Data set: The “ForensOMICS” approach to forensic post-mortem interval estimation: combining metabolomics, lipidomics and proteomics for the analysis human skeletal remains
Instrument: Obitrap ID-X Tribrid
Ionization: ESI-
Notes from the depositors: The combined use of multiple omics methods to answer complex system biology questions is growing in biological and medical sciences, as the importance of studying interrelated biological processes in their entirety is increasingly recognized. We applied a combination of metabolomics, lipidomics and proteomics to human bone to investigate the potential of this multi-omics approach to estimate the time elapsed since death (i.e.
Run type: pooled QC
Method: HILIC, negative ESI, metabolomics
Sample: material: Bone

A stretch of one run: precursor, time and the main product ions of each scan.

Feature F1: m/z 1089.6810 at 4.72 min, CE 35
#Mass	I(rel)
122.084	9
136.842	9
189.817	10
196.149	12
338.805	14
349.039	11
359.331	11
418.204	20
434.812	12
506.002	12
536.254	16
566.320	12
683.690	12
999.647	32
1043.674	100
1064.804	13

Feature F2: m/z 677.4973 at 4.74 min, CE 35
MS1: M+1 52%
#Mass	I(rel)
82.394	12
90.412	13
101.538	15
109.812	15
115.197	11
130.287	11
136.200	13
147.286	11
147.295	16
147.305	23
147.314	56
147.323	26
147.333	19
147.350	12
173.406	100
304.592	13
405.851	17
434.031	15
639.542	15

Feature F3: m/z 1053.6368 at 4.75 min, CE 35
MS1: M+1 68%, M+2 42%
#Mass	I(rel)
106.138	2
113.077	3
121.951	3
172.108	5
180.996	3
263.139	3
309.267	3
351.753	3
418.205	5
536.249	6
594.698	4
648.751	4
677.328	7
973.635	29
1014.896	4
1017.659	100
1017.778	5

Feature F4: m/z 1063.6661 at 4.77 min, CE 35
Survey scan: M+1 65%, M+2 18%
#Mass	I(rel)
211.172	8
253.070	7
294.313	8
398.243	10
419.194	8
521.583	9
536.249	14
579.808	8
628.623	8
853.207	8
948.158	8
973.630	37
1017.546	11
1017.658	100

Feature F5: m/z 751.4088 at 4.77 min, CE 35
#Mass	I(rel)
94.947	11
106.857	12
119.854	11
122.017	14
222.864	16
374.437	17
448.389	47
603.107	22
705.492	25
705.551	100

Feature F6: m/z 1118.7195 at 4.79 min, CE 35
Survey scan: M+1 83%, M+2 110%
#Mass	I(rel)
108.118	15
120.076	17
129.095	17
220.031	22
233.067	20
336.874	20
397.977	21
428.709	22
748.643	24
1038.718	100
1082.745	36

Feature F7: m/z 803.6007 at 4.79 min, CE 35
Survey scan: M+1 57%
#Mass	I(rel)
96.915	5
106.001	5
121.982	6
124.007	8
125.096	40
128.087	7
176.796	7
178.091	8
187.097	17
277.215	13
281.247	38
295.226	19
327.224	11
419.892	10
497.525	10
525.377	15
539.359	13
545.333	13
665.472	9
681.300	9
780.703	10
803.600	100

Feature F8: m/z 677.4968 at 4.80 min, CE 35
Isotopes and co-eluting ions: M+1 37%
#Mass	I(rel)
100.020	68
131.966	64
287.865	69
289.357	70
363.179	78
428.391	72
511.034	75
555.551	77
657.548	100

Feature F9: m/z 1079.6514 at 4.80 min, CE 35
#Mass	I(rel)
121.993	14
127.970	8
172.982	9
187.914	11
301.185	12
318.225	12
470.172	12
491.678	11
621.261	13
999.651	37
1043.673	100

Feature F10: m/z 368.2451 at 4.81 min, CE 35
#Mass	I(rel)
62.042	11
64.010	10
121.984	9
138.176	10
156.998	13
183.049	15
199.045	38
224.076	50
226.019	16
251.999	15
252.108	14
268.065	17
289.165	11
296.097	61
299.996	10
324.092	100

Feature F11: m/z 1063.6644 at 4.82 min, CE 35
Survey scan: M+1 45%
#Mass	I(rel)
121.968	12
128.882	13
136.977	16
142.115	14
212.189	17
355.977	26
590.887	24
637.475	19
647.202	17
652.542	24
804.192	20
804.544	18
825.826	19
1017.657	100

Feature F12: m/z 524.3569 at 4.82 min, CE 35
#Mass	I(rel)
73.067	70
121.097	73
121.867	100
193.799	70
203.055	74
232.212	69
299.180	71
467.552	76
